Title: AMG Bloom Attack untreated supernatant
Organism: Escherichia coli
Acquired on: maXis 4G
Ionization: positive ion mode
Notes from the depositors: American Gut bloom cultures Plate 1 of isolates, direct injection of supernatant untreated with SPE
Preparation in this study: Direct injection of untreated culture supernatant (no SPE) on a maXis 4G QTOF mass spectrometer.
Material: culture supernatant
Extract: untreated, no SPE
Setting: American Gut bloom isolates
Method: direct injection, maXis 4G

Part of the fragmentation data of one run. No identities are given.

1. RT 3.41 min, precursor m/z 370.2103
[273.136,100 229.155,64 301.130,58 178.062,35 206.056,30 230.162,15 183.150,14 274.138,12 160.048,10 302.138,9 86.097,9 211.148,8 179.062,6 188.043,6 242.142,5 275.148,4 206.019,4 231.094,4 346.141,4 368.181,3 314.306,3 120.081,3 184.155,3 296.934,3 302.096,3 353.199,3 120.047,2 129.104,2]

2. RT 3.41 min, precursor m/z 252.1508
[130.068,100 252.152,98 123.092,62 131.069,13 123.062,8 138.068,6 240.134,6 245.129,5 154.015,5 110.070,4 81.032,4 195.081,4 178.131,4 125.074,3 181.079,3 132.046,3 167.111,3 122.080,3 125.088,3 115.088,3 122.887,3 202.020,3 195.113,3 125.163,3 135.092,3 174.060,3 124.093,2 234.099,2]

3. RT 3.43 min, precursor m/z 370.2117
[273.135,100 301.135,64 178.062,57 229.156,56 206.055,47 160.053,19 183.148,15 211.143,14 274.141,14 179.066,13 133.037,10 188.041,9 230.155,9 302.134,8 217.079,7 233.192,7 178.037,6 86.099,6 344.207,5 207.064,5 200.124,5 300.168,5 116.070,4 258.086,4 286.085,4 355.189,4 117.059,4 229.189,4]

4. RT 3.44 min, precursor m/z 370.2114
[273.134,100 301.128,51 178.062,50 206.057,39 229.156,36 274.137,18 183.146,17 188.045,15 302.137,15 211.141,11 160.048,11 179.061,7 86.092,7 267.153,7 256.123,6 269.165,6 189.050,6 230.158,6 84.046,6 132.097,5 220.100,5 233.191,5 210.054,5 307.137,5 258.144,5 298.122,5 338.991,5 116.083,4]

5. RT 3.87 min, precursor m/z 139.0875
[139.084,100 121.071,12 91.052,10 96.068,8 122.050,8 108.069,7 109.075,6 94.065,5]

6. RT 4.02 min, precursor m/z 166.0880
[120.080,100 124.086,23 84.960,19 166.089,17 139.122,9 139.086,9 125.071,8 107.052,8 87.099,7 121.082,7 143.998,6 131.015,5 79.054,5 131.052,4 84.940,4 105.050,4 149.052,3 113.988,3 86.096,3 119.046,3 148.086,3 149.083,3 156.081,3 102.969,3 161.998,2 103.049,2]

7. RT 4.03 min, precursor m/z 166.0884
[120.081,100 124.089,31 149.063,9 103.055,6 107.049,5 121.082,5 93.071,4 125.085,4 110.009,4 148.075,4 84.961,4 122.082,4 140.954,4 131.046,3 161.976,3 140.046,3 95.060,3 98.024,3 129.010,3 124.059,2 148.961,2 102.970,2 103.021,1]

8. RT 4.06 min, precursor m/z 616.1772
[616.179,100 557.165,56 498.151,39 497.144,32 558.168,18 499.153,15 483.130,9 482.120,7 481.119,6 614.184,6 496.144,6 559.165,5 245.938,5 246.918,5 468.107,4 555.168,4 466.084,4 469.105,3 470.122,3 476.002,3 455.092,3 285.949,2 267.941,2 498.085,2 225.932,2 229.157,2 437.193,2 467.084,2]

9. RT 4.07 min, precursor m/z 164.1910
[86.096,100 120.080,59 103.122,23 164.191,20 124.089,12 119.021,8 86.074,6 147.061,6 85.098,5 148.085,5 86.018,5 161.039,5 113.131,4 149.060,4 146.038,4 87.109,4 103.050,4 137.062,4 93.043,3 112.042,3 148.063,3]

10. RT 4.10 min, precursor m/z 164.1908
[86.096,100 164.190,94 120.079,64 103.125,22 124.087,14 103.057,9 120.054,8 146.084,7 106.064,7 149.059,6 135.964,5]

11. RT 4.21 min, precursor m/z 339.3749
[322.352,100 339.375,45 143.117,34 323.342,28 116.072,25 337.109,21 317.104,16 276.901,15 120.086,15 244.133,15 303.131,13 315.152,13 112.020,13 298.170,13 193.114,12 87.004,12 337.016,11 83.087,10 202.055,10 262.128,10 264.156,10 84.083,9 120.062,9 141.059,9 244.163,9 263.118,9 149.023,9 213.086,9]

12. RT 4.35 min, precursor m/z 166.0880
[120.080,100 84.959,36 124.087,19 121.086,9 125.069,7 119.039,6 107.057,5 95.041,4 147.089,4 149.063,4 125.088,4 96.065,3 102.970,3 151.073,3 148.090,3]

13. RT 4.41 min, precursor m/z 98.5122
[87.004,100 96.009,70 88.005,19 97.011,12 80.047,6 78.000,5]

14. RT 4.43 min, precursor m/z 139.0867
[139.090,100 121.080,41 120.047,17 121.046,12 82.015,11 83.064,11 97.032,11 96.066,8 111.094,6 116.000,4]

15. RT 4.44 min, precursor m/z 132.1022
[86.096,100 132.104,67 87.098,14 86.035,4 122.023,2]

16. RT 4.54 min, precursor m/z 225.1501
[225.150,100 175.095,6 153.061,5 170.084,4 155.976,4 95.053,4 182.060,4 182.163,4 118.957,3 141.932,3 165.059,3 125.068,3 140.047,3 173.107,3 203.945,3 161.999,3 166.061,3 177.101,3 179.960,3 190.993,3 208.065,3 112.959,3 115.050,3 180.019,3 182.982,3 177.971,3 181.087,3 184.992,3]

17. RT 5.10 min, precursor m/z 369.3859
[369.387,100 86.095,14 147.109,6 119.088,6 253.151,6 310.355,6 222.982,5 306.109,5 259.083,5 117.999,5 143.008,5 289.066,5 311.319,4 128.108,4 192.085,4 249.911,4 294.034,4 117.074,4 250.100,4 311.339,4 295.169,3 304.136,3 100.111,3 192.987,3 206.971,3 227.178,3 303.095,3 310.319,3]

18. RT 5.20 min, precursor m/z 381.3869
[381.384,100 322.348,15 115.082,5 114.094,4 167.067,4 231.136,4 323.347,4 322.154,4 323.251,4 315.178,3 83.058,3 101.068,3 156.084,3 266.123,3 84.046,3 244.124,3 169.126,3 301.010,3 264.109,2 110.074,2 174.109,2 358.187,2 115.052,2 363.003,2 243.955,2 247.071,2 250.111,2 120.051,2]

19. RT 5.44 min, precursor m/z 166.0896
[120.080,100 124.088,51 103.053,14 84.961,11 125.988,10 125.078,8 140.126,7 119.030,7 121.085,6 121.950,6 122.068,6 146.054,6 119.855,5 95.952,5 108.055,5 81.043,5 103.033,4 129.114,4 136.094,4 140.046,4 147.069,4 139.085,3 149.057,3 105.852,3]

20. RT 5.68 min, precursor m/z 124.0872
[124.087,100 90.946,3]

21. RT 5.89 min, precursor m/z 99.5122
[97.011,100 88.004,23 96.009,13]

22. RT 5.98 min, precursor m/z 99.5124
[97.008,100 97.026,13 96.984,12 98.000,12 88.004,11]

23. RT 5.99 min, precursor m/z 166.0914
[120.080,100 124.089,40 103.056,12 121.083,8 84.043,7 93.068,6 145.067,5 148.088,3]

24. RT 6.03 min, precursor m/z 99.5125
[97.010,100 88.005,23 87.004,14 98.010,14]

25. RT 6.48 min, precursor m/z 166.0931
[120.081,100 124.085,42 125.087,20 103.053,17 149.037,8 121.959,8 131.048,8 86.032,6 79.051,6 94.061,6 135.059,5 84.082,5 148.086,5 137.087,4 126.108,3]

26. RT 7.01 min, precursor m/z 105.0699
[105.070,100 79.054,18]

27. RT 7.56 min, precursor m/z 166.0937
[120.081,100 124.085,47 148.089,18 125.079,11 121.073,6 107.047,5 122.056,5 124.058,5 150.062,4 102.054,4 109.075,4 148.044,4 149.054,4 118.067,3 126.054,3 139.126,3 149.091,2]

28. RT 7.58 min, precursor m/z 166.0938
[166.097,100 120.081,91 124.088,68 125.090,7 121.083,6 84.043,4 151.063,4 123.081,4 123.943,3 156.977,3 107.037,3 150.079,3 121.063,3 83.061,3 125.071,3 131.054,3 110.084,2 125.991,2 122.093,2]

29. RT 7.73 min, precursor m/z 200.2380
[200.239,100 132.102,8 181.096,7 154.068,6 155.974,5 160.101,5 97.042,5 159.921,5 177.979,4]

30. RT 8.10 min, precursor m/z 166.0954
[124.088,100 120.081,77 166.097,70 148.087,14 131.051,10 121.084,9 125.090,8 103.056,6 107.058,5 111.067,5 83.052,5 105.046,5 136.089,5 125.063,5 120.053,4 149.056,4 149.080,3]
